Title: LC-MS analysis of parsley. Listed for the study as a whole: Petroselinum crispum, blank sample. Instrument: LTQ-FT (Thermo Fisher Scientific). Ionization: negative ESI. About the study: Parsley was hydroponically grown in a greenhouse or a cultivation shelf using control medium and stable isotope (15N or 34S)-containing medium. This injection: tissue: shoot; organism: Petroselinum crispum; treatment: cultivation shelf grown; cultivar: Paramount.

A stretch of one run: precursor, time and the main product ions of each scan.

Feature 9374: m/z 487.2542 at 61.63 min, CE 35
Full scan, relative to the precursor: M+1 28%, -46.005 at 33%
VERY STRONG: 441.2920
STRONG: 371.2774 379.3852 427.1654 431.6853 451.3302 455.2376 469.3028
MEDIUM: 157.0804 225.2640 233.0925 243.3008 255.0577 279.7251 291.7870 316.0352 322.9348 329.2322 350.2939 353.0919 372.2729 381.4337 383.1128 415.2715 419.2901 423.2667 425.4937 428.2357 430.0939 449.1538 452.2807 458.4060 459.6548 470.0415
WEAK: 401.2363 442.9268

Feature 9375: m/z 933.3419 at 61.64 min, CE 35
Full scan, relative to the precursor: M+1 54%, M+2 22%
VERY STRONG: 889.3224
MEDIUM: 799.3337
WEAK: 415.3040 546.9706 775.3780 869.1514 903.4359 915.7813

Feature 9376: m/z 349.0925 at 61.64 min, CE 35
VERY STRONG: 201.1226
MEDIUM: 144.9656 163.0362 289.2277 305.2355 330.2572 331.3322
WEAK: 119.0619 160.9791 187.0463 220.9206 286.0561 303.0541 307.2949 309.3429 314.1451

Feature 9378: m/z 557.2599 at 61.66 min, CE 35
VERY STRONG: 513.1814
WEAK: 471.2433 497.2931 539.3609

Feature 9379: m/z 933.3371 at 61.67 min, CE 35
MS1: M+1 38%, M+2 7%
VERY STRONG: 889.4448
WEAK: 756.5595 799.3818 871.2587

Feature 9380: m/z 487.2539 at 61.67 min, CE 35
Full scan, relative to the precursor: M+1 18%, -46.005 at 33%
VERY STRONG: 441.1013 469.3304
STRONG: 218.9536 255.8054 413.7222 425.3765 426.2754 443.5359 472.5705
MEDIUM: 177.2201 219.9430 257.9463 266.0614 280.7236 282.0725 289.8900 301.3080 325.2728 326.1190 357.3286 383.3527 387.4018 390.9363 392.4372 397.4317 403.3675 407.5011 415.3149 431.1941 442.4926 449.2578 451.1480 454.5196 470.2811 471.6688 484.9797

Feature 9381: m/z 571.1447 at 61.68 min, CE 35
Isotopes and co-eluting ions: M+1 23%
VERY STRONG: 427.3005
STRONG: 425.2223 469.3019
MEDIUM: 494.6907 509.3810 527.2534 551.8924 553.4741
WEAK: 349.1324 443.1203 478.2842 495.3872

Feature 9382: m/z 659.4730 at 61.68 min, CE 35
VERY STRONG: 615.3723
MEDIUM: 536.2215 583.4149 597.2723 613.2159 627.2510 641.3531
WEAK: 319.2192 355.4136 491.2424 504.3401 555.7271 569.1506 587.2380 621.2057 623.0279

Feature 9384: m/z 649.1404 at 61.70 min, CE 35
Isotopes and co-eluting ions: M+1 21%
VERY STRONG: 605.2980
MEDIUM: 631.2534
WEAK: 602.9499 617.1954 630.1620

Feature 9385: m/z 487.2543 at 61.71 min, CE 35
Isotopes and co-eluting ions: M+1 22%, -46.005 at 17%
VERY STRONG: 440.9077
STRONG: 315.1857 355.3726 468.9321
MEDIUM: 182.0707 191.0117 246.2882 271.0520 283.0975 285.0387 333.1840 339.0240 423.2563 425.0731 449.2672 452.4395 469.7300 470.7603
WEAK: 226.1641 235.2460 281.2915 290.0440 312.9133 379.2465 388.3054 397.3461

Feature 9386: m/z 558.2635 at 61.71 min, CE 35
VERY STRONG: 514.1636
MEDIUM: 540.4571
WEAK: 175.0412 472.1577 497.3102 498.2891

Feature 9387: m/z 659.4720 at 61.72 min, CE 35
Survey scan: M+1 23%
VERY STRONG: 615.2784
STRONG: 536.2866
MEDIUM: 571.4250 609.3693 613.4125 627.4020 636.8393 637.5651 641.4035
WEAK: 229.2217 283.0335 303.1678 367.2737 458.6653 492.3293 496.2604 504.3812 515.3619 517.5312 526.2661 557.3990 572.6303 583.1411 583.7540 597.7098 615.8990

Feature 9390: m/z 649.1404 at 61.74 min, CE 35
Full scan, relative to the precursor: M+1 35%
VERY STRONG: 605.2167
MEDIUM: 631.2513
WEAK: 458.3931 543.3765 553.3652 589.3742 617.3715 630.4430

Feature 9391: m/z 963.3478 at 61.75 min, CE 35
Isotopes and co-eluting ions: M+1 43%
VERY STRONG: 919.4080
WEAK: 563.3547 621.4553

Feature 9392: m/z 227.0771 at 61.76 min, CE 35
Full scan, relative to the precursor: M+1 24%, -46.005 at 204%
VERY STRONG: 181.1141
MEDIUM: 209.0810
WEAK: 207.1448

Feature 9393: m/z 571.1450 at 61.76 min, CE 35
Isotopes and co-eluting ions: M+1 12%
VERY STRONG: 427.2154
STRONG: 425.1369 509.2503 527.0457
MEDIUM: 295.2687 418.7581 442.2037 465.1466 469.2067 499.3727 525.3194 551.6365 553.0795
WEAK: 271.2717 280.8967 339.3539 348.2225 389.1511 391.4647 437.3417 451.4106 461.2947 475.1952 495.4136 516.1588 554.4389

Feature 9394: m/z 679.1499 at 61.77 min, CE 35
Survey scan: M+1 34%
VERY STRONG: 635.2607
WEAK: 563.1664 592.5791 618.2713 633.1585 646.0137 646.9824 660.2198 661.2535

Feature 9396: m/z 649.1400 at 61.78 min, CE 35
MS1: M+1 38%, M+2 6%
VERY STRONG: 605.2101
MEDIUM: 613.2172 630.9443
WEAK: 565.3847 631.6256

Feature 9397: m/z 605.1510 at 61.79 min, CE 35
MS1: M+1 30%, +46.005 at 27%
VERY STRONG: 269.0558 563.3286
STRONG: 473.3113 545.2795
MEDIUM: 311.1160
WEAK: 443.1823 455.2350 586.3758

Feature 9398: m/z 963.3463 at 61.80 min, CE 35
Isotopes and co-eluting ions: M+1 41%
VERY STRONG: 919.4065
MEDIUM: 563.5424
WEAK: 564.2560 625.7170 786.9485 938.6240 944.7291

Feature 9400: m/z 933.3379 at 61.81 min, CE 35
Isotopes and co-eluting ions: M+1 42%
VERY STRONG: 890.4432
MEDIUM: 734.3864 840.9736 888.3376 889.2415 915.4942
WEAK: 419.2224 538.3091 603.2130 797.5891 799.5245 830.1841 850.1517 856.4150 884.2971 893.3597

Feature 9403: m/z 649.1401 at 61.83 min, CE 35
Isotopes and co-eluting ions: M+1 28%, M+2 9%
VERY STRONG: 606.3936
MEDIUM: 336.2774 414.4125 569.4868 604.2422 614.1404 627.6502 631.4492
WEAK: 315.8760 401.1204 407.0014 441.0128 473.2403 478.2892 487.3062 498.2162 509.4175 525.2795 563.2488 571.3458 628.6218

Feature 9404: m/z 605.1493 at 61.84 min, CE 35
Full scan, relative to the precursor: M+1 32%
VERY STRONG: 269.1005 563.3242
STRONG: 473.2274 545.2465
MEDIUM: 311.2752 443.2855
WEAK: 455.3669 586.4368 587.5650

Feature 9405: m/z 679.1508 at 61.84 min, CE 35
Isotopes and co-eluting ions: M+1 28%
VERY STRONG: 635.2304
MEDIUM: 660.2185
WEAK: 477.4563 494.3122 567.4684 628.4787 632.3787 633.2399 647.1406 661.2817

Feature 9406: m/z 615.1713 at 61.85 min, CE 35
VERY STRONG: 469.3771 471.2775
STRONG: 427.3419 571.3430 597.3843
MEDIUM: 235.1138 307.2062 349.2161 389.3373 425.2172 451.3669 499.7321 509.2999 513.1032 525.3240 526.6658 534.4173 535.2380 553.3316 555.2492 570.4030 579.3690 596.6762
WEAK: 229.1588 283.2214 306.0629 345.0592 367.0594 436.2313 488.4921 507.4561 542.4496 568.5643 578.7363 581.3865 587.3666

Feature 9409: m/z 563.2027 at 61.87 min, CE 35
VERY STRONG: 269.0815 339.2182
MEDIUM: 431.1179
WEAK: 311.1763 371.3902 443.1649 545.4890

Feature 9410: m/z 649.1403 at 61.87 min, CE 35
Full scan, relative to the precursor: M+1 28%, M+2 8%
VERY STRONG: 605.9469 606.5705
MEDIUM: 312.1406 473.3489 554.5544 578.2299 600.0251 604.1794 612.2148 620.4327 623.2835 632.3147 634.0980
WEAK: 322.3265 329.9926 369.3491 385.1485 437.4720 447.3381 471.4335 496.4986 514.5215 532.2753 577.4226 587.4170 589.3452 607.5332 614.2775

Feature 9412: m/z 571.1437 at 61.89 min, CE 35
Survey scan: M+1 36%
VERY STRONG: 427.2519 527.1909
STRONG: 498.6035 509.4406 524.2607 533.6851 553.4459
MEDIUM: 177.2205 259.1959 285.1689 365.0510 380.2604 389.3322 391.3032 403.3375 432.3754 435.4287 446.0801 469.1476 471.3231 508.4171 513.1848 516.2590 535.6066 539.2318 541.5784 543.6437 552.3196
WEAK: 241.0464 283.0084 299.3090 349.2609 366.2244 382.2447 422.2363 503.2745

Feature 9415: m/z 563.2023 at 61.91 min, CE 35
VERY STRONG: 269.0984 339.2501
MEDIUM: 431.2220
WEAK: 311.0334 371.1782 413.1038

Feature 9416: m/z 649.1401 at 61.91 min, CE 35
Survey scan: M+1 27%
VERY STRONG: 606.1720
MEDIUM: 473.4761 479.3690 520.1566 541.0971 564.3594 588.7034 589.5176 607.2347 627.8701 631.4089 632.3343 634.3409
WEAK: 464.4041 467.4870 477.4716 503.0503 504.4683 508.1349 542.5075 547.3325 554.3683 558.2649 567.3662 572.7204 576.0892 585.1832 595.8658 610.3035

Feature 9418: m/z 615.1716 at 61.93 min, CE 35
VERY STRONG: 469.2309 471.1719
STRONG: 427.2607 513.2698 571.3694 596.8931 597.5249
MEDIUM: 307.0757 325.1574 348.9382 407.4068 417.2142 425.2255 451.2507 509.1773 525.3967 552.6215 553.3377 570.4816
WEAK: 185.1505 259.9906 305.1650 402.2230 418.1271 423.4011 436.3458 514.4171 527.2625 538.1439 550.1664 568.6874 569.6608 572.2941 576.2601 583.2761 585.2536

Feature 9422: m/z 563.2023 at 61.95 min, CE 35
VERY STRONG: 339.1304
STRONG: 269.0563
MEDIUM: 431.2236
WEAK: 311.0579 371.3140

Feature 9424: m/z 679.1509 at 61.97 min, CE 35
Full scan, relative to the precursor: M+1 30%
VERY STRONG: 635.2490
WEAK: 463.2951 646.4960 657.4927 660.2369

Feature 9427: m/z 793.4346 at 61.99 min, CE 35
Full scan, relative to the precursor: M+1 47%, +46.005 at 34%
VERY STRONG: 631.5739
MEDIUM: 569.6145 613.5217
WEAK: 673.6575 749.5161

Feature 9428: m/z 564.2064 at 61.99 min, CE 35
VERY STRONG: 339.1718 340.1675
MEDIUM: 269.2119 270.1385 432.3614
WEAK: 371.1417 409.3903 431.4962 444.1935 528.5881 546.3226

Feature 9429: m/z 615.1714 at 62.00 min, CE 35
VERY STRONG: 469.1772 471.1520
STRONG: 307.1255 427.3502 553.1369 597.2635
MEDIUM: 235.0518 309.1349 325.1084 349.2089 379.3152 425.1920 451.0704 454.2899 476.3936 491.2513 509.3463 513.1756 525.1390 570.4558 571.2519 593.1481 596.1922
WEAK: 253.1684 254.0672 305.2819 305.9166 373.2488 389.0550 430.2911 446.5378 493.4154 507.2188 543.4542 555.3876 579.3609

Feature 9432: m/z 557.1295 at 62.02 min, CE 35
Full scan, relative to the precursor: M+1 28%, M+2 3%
VERY STRONG: 513.2626
WEAK: 471.1603

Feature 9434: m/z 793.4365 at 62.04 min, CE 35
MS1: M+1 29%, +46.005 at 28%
VERY STRONG: 631.5145
MEDIUM: 569.5206 613.5443
WEAK: 673.5475 705.5014 749.3276

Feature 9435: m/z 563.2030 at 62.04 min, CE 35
VERY STRONG: 339.1259 340.1519
MEDIUM: 269.1061 270.1742 432.1877
WEAK: 234.0529 312.2692 354.0016 431.4775 444.2949 446.2247 520.4433

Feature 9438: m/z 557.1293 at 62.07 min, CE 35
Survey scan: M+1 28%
VERY STRONG: 513.1502
WEAK: 471.1255
